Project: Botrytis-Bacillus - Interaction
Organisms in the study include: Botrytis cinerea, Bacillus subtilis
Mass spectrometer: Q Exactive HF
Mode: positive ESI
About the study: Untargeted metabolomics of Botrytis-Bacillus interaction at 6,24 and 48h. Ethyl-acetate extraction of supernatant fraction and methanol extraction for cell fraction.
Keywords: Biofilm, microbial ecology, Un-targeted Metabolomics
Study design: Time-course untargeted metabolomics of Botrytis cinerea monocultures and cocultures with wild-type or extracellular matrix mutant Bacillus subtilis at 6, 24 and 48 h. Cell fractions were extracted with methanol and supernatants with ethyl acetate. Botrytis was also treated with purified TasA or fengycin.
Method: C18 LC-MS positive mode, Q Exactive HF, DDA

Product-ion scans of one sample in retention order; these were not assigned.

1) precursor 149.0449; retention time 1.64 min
53.9170	8
65.0391	10
73.0474	37
75.0268	24
91.0580	100
93.0373	47
115.9701	24
116.9664	14
121.0285	41
138.9864	19
149.0447	46

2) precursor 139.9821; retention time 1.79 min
80.9457	25
98.9562	6
116.9664	100
139.9822	52

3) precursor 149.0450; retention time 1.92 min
73.0472	41
75.0268	19
79.9495	11
91.0579	100
93.0375	42
115.9704	13
116.9656	13
121.0286	29
121.0391	11
149.0451	48

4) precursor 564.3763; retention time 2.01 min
59.9862	2
70.0658	100
71.0686	4
72.0813	4
104.0529	7
106.0488	7
130.0856	2
136.0757	14
183.1492	3
185.0917	6
216.8966	2
223.9783	2
229.1547	93
230.1578	5
231.1591	3
235.1439	7
263.1367	2
303.3254	7

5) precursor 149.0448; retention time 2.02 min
61.0622	11
73.0476	56
75.0269	33
85.0627	12
91.0579	100
93.0368	47
102.0704	11
115.9707	29
121.0287	42
133.0148	12
138.9861	16
149.0446	56

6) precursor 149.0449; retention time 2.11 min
73.0475	42
75.0267	23
79.9499	7
80.9451	8
91.0579	100
93.0372	57
115.9702	12
116.9667	10
121.0285	30
121.0476	16
138.9867	14
149.0447	58

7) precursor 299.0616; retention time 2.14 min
70.0656	17
86.0969	13
91.0576	7
219.8454	15
219.8727	19
238.1486	5
283.0295	18
285.0284	13
299.0617	100

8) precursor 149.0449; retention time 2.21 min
73.0473	45
75.0266	29
91.0579	100
93.0370	43
115.9703	17
121.0285	41
121.0388	11
121.0481	33
138.9861	13
149.0448	59

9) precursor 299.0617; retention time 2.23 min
70.0658	19
86.0970	8
91.0578	5
218.9947	34
252.2576	5
268.9983	6
281.0581	5
283.0299	21
285.0286	14
299.0615	100

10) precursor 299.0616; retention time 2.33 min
70.0658	27
86.0970	12
88.9197	5
91.0578	7
207.7633	7
283.0297	26
285.0271	11
299.0612	100

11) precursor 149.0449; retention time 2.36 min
59.9735	11
73.0474	52
75.0266	25
91.0581	100
93.0369	43
115.9699	22
121.0285	44
149.0448	39

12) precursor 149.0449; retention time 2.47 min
73.0472	43
75.0265	37
91.0579	100
93.0372	56
115.9702	15
116.9657	13
121.0284	42
149.0446	61

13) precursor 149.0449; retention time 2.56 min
73.0475	64
75.0268	34
91.0578	100
93.0368	54
115.9698	31
121.0286	36
138.9866	13
149.0451	59

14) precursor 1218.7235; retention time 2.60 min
86.0970	5
110.0716	42
138.0664	5
178.1338	15
183.1491	14
206.1291	4
211.1442	7
223.1552	42
229.1546	100
251.1501	42
303.3131	2
330.1913	2
342.2396	2
433.2894	2
439.2911	23
461.2863	14
552.3760	2
689.4337	33

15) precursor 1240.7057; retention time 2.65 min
156.0881	1
224.2515	3
224.2729	2
348.1893	4
388.1959	4
455.2737	13
461.2699	4
501.2779	12
597.3462	2
598.3325	35
711.4156	100
711.5367	1
812.1049	2
1028.1797	2

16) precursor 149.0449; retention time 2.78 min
65.0392	19
73.0474	51
75.0268	33
91.0578	100
93.0371	52
115.9699	25
121.0284	44
121.0382	13
149.0444	59

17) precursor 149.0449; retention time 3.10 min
53.0633	12
65.0387	12
73.0474	32
75.0269	26
91.0580	100
93.0368	44
121.0292	52
121.0388	15
149.0445	41

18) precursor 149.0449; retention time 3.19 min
73.0474	49
75.0265	28
91.0579	100
93.0371	39
115.9704	14
121.0283	53
121.0380	15
149.0451	61

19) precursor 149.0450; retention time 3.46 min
63.9237	9
73.0473	33
75.0265	24
91.0578	100
93.0370	50
100.9877	10
121.0285	45
149.0444	57

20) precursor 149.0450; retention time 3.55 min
65.0391	11
73.0473	41
75.0268	15
91.0578	100
93.0368	44
96.9284	12
112.0908	11
115.9700	13
121.0285	46
121.0392	14
149.0444	57

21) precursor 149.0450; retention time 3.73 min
65.0393	18
73.0475	42
75.0267	32
91.0580	100
93.0370	48
121.0283	44
121.0391	15
149.0451	63

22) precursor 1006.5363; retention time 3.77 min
70.0657	100
72.0814	6
76.0492	3
86.0969	6
115.0870	3
183.0771	3
183.1491	23
188.0705	5
205.0982	6
224.2602	9
266.1129	38
302.1504	30
351.2023	70
379.1970	35
382.1421	6
416.1906	4
450.2700	11
478.2672	20

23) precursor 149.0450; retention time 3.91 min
55.0077	11
65.0394	14
73.0474	35
75.0268	29
91.0577	100
93.0369	46
115.9700	13
121.0285	50
121.0390	13
149.0444	55

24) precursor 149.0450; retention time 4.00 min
65.0394	15
73.0472	44
75.0269	21
91.0580	100
93.0368	44
102.0355	12
115.9697	14
121.0285	45
121.0392	14
122.0108	13
149.0450	67

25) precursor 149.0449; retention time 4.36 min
65.0391	18
73.0473	48
75.0267	34
91.0579	100
93.0368	58
121.0284	47
121.0385	19
149.0448	79

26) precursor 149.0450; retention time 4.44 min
60.8936	12
65.0391	23
73.0473	42
75.0266	20
80.0523	11
91.0579	100
93.0367	40
115.9701	15
121.0285	70
149.0450	55

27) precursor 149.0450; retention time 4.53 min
57.0694	14
65.0393	14
73.0474	38
75.0267	30
91.0577	100
93.0370	51
107.0857	16
115.9557	14
121.0286	64
121.0391	17
149.0450	62

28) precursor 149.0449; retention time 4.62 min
65.0392	31
73.0475	44
75.0267	37
83.9826	13
91.0579	75
93.0370	53
109.8879	13
121.0287	100
121.0391	26
149.0452	49

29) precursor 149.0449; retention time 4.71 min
65.0393	15
70.9668	11
73.0474	48
75.0266	40
81.0000	12
91.0580	100
93.0370	53
105.9672	13
121.0291	61
121.0381	21
124.8954	12
149.0447	62

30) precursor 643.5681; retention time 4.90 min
58.0658	10
76.0723	1
91.0547	28
212.2373	17
304.2995	100

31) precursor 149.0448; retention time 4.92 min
55.9401	10
73.0474	56
75.0268	31
91.0579	100
93.0368	40
93.0703	12
111.9679	12
121.0285	63
121.0383	13
128.9205	11
149.0448	44

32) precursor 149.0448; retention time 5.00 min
65.0391	21
73.0473	43
75.0268	26
91.0578	100
93.0372	68
121.0284	63
121.0384	24
149.0447	61

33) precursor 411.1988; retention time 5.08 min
115.9529	7
121.8314	8
411.1991	100

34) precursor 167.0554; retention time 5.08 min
93.0699	92
95.0493	100
160.1027	33

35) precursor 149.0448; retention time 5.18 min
65.0394	15
73.0473	38
75.0265	36
89.9039	15
91.0579	100
93.0367	45
121.0283	59
121.0382	22
149.0446	56

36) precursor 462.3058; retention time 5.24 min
57.0705	12
74.0970	100
215.2452	7
219.0201	55
303.3350	8

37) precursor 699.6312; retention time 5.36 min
58.0658	11
91.0547	26
240.2682	19
332.3309	100

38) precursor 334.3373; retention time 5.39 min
58.0658	29
59.0691	10
91.0546	48
92.0580	43
93.0614	7
224.2002	1
240.2679	3
241.2716	19
242.2751	20
242.3038	1
334.3375	100

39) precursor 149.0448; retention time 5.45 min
65.0393	20
73.0473	47
75.0270	17
89.9011	15
91.0579	100
93.0368	43
121.0284	76
121.0380	19
131.0975	18
149.0445	71

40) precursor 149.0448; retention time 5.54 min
65.0393	16
73.0475	36
75.0268	25
91.0579	100
93.0368	44
93.0705	12
121.0285	58
121.0388	19
149.0447	43

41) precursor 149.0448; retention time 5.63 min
65.0392	18
73.0473	37
75.0265	30
82.8892	15
91.0578	100
93.0368	34
121.0290	80
121.0381	22
149.0448	48

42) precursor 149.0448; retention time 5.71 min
65.0389	27
73.0475	38
75.0271	17
91.0579	95
93.0368	48
121.0288	100
149.0448	71

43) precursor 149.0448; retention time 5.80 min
65.0389	25
73.0471	40
75.0266	18
91.0577	100
93.0367	46
121.0286	76
121.0380	14
149.0446	34

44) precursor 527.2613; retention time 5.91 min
110.0339	11
123.0414	7
191.8854	4
210.0862	13
224.2485	10
395.7784	4
527.2615	100

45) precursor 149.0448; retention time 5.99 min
73.0473	51
75.0267	37
91.0580	100
93.0371	54
93.0702	21
121.0284	92
149.0448	58

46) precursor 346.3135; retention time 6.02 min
55.0549	8
56.9036	1
57.0706	13
71.0860	3
74.0970	100
85.1017	4
87.9068	1
218.1974	12
219.1782	8
273.2239	6
303.3155	2

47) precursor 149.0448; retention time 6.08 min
56.9013	14
65.0393	31
91.0580	66
93.0373	32
121.0289	100
121.0394	30
149.0455	44

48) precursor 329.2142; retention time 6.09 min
55.0186	100
57.0466	7
57.0705	11
87.9310	6
89.0060	29
115.0213	11
143.0163	20

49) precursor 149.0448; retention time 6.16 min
57.9985	35
91.0576	100
121.0282	97
121.0392	49
149.0453	64

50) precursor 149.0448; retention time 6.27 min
91.0576	100
121.0287	68
149.0454	65

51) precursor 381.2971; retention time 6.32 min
63.0258	3
133.9555	3
211.9288	4
219.0637	11
219.0907	14
303.3260	4
317.7647	4
381.2978	100

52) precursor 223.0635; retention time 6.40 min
95.8697	13
218.2084	48
218.2351	100
223.0623	27

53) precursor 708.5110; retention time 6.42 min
55.0284	4
57.0706	18
157.9124	2
251.0459	2
303.3138	3
327.0776	21
353.0539	2
380.4193	2
383.1407	45
439.1364	4
439.2032	70
495.1831	3
495.2657	100
551.3284	48
553.5131	2
559.7698	2
607.3902	29
663.4478	6

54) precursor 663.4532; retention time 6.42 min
55.0281	4
55.0309	2
57.0706	26
147.1168	2
224.2354	4
251.0460	3
263.9406	2
327.0778	44
327.1213	2
383.0844	3
383.1407	51
439.2030	62
460.9060	2
495.1816	3
495.2656	100
551.3279	40
607.3931	9

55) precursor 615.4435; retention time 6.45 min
60.0705	3
234.8717	4
303.3185	6
331.1721	4
331.9860	5
615.4436	100

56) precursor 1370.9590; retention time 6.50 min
224.2518	5
327.0780	18
328.0809	4
383.1400	40
383.1937	3
384.1451	16
439.2030	67
440.2062	30
495.1824	5
495.2653	100
496.2691	52
551.3282	45
552.3320	31
607.2830	3
607.3909	40
608.3953	32
663.4537	27
664.4565	28

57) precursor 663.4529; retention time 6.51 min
55.0278	3
55.0312	1
57.0706	29
91.0543	1
147.1167	2
251.0465	4
303.3243	1
307.1080	2
327.0777	46
383.1404	61
439.2029	78
495.2656	100
551.3282	34
607.3907	9

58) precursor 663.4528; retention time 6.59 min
55.0280	4
55.0313	2
57.0706	23
147.1166	2
251.0465	3
303.3262	3
307.1073	1
327.0777	36
327.1223	2
383.1407	48
439.2030	59
495.2658	100
495.3360	2
551.3284	36
607.3928	8

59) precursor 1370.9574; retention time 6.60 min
145.0810	3
224.2331	9
243.1298	3
327.0777	9
383.1413	30
439.2025	62
495.2651	100
495.3430	7
551.3281	56
607.3914	53
663.4511	41

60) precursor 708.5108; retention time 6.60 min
55.0280	4
55.0308	2
57.0705	15
147.1163	2
195.8493	1
303.3411	2
327.0774	22
383.1404	40
439.2030	67
445.9631	2
495.2657	100
551.3282	58
607.2835	2
607.3907	39
663.4514	10

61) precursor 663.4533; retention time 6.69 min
55.0282	5
57.0705	27
187.9146	4
224.2317	13
241.9104	5
251.0465	4
327.0769	26
383.1398	40
439.2031	61
495.2664	100
551.3287	51
604.3315	4
607.3891	10

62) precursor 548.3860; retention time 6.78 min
57.0705	10
74.0970	100
217.7762	5
217.8176	5
218.1827	2
218.1944	2
218.2154	11
218.2394	6
303.3142	2

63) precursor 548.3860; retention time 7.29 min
56.9894	5
57.0707	11
72.9731	4
74.0970	100
217.7681	14
217.8053	27
224.2074	6
224.2295	7
303.3380	6
315.9580	5
492.4612	5

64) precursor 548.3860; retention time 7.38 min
57.0706	13
74.0970	100
193.0489	5
211.2049	5
224.2191	15
227.7364	6
319.3143	5
339.9236	5
466.7068	5

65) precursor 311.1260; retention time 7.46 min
142.9385	100
187.0650	6
201.8249	5
206.1006	6
218.0902	6
224.1976	6
224.2187	14
311.1259	39

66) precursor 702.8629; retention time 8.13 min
90.9771	100
158.9641	81
226.9512	90
328.2830	4
354.9296	4
362.9232	6
559.8924	5

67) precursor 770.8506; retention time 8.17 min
90.9771	57
158.9643	51
174.2107	3
226.9515	100
226.9766	6
303.3095	5
303.3495	7
362.9259	10
603.2815	3

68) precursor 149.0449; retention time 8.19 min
73.0473	53
91.0577	100
93.0369	56
121.0282	62

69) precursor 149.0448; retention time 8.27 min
65.0393	13
73.0476	28
75.0267	32
91.0579	100
93.0370	29
121.0287	49
121.0393	14
121.9669	16
149.0452	40

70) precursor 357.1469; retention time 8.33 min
56.0773	5
116.8606	7
204.9980	8
227.8086	6
357.1467	100

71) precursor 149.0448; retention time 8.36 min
53.0351	14
65.0392	18
72.9378	16
73.0472	36
73.0515	14
75.0267	29
91.0581	100
93.0371	41
113.9636	32
116.9718	21
121.0291	76
121.0378	18
131.9736	24
149.0443	35

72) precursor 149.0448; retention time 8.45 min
72.9375	16
73.0472	43
74.1050	11
75.0269	17
79.9487	12
91.0579	100
93.0366	49
107.9060	16
113.9637	20
121.0283	52
121.0382	16
131.9737	26
143.9273	14
149.0446	46

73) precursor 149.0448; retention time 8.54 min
70.9424	14
72.9380	17
73.0474	41
75.0267	29
91.0579	100
93.0368	41
107.9066	18
113.9642	21
115.9702	47
121.0286	56
121.0382	14
121.9713	16
123.0292	14
130.9765	15
131.9741	28
138.9863	16
143.9268	29
149.0451	59

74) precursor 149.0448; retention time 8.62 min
65.0391	13
72.9378	14
73.0473	32
75.0267	26
91.0579	100
93.0368	41
107.9061	34
113.9641	18
115.9707	52
116.9660	15
121.0283	32
138.9862	12
143.9274	21
149.0448	44
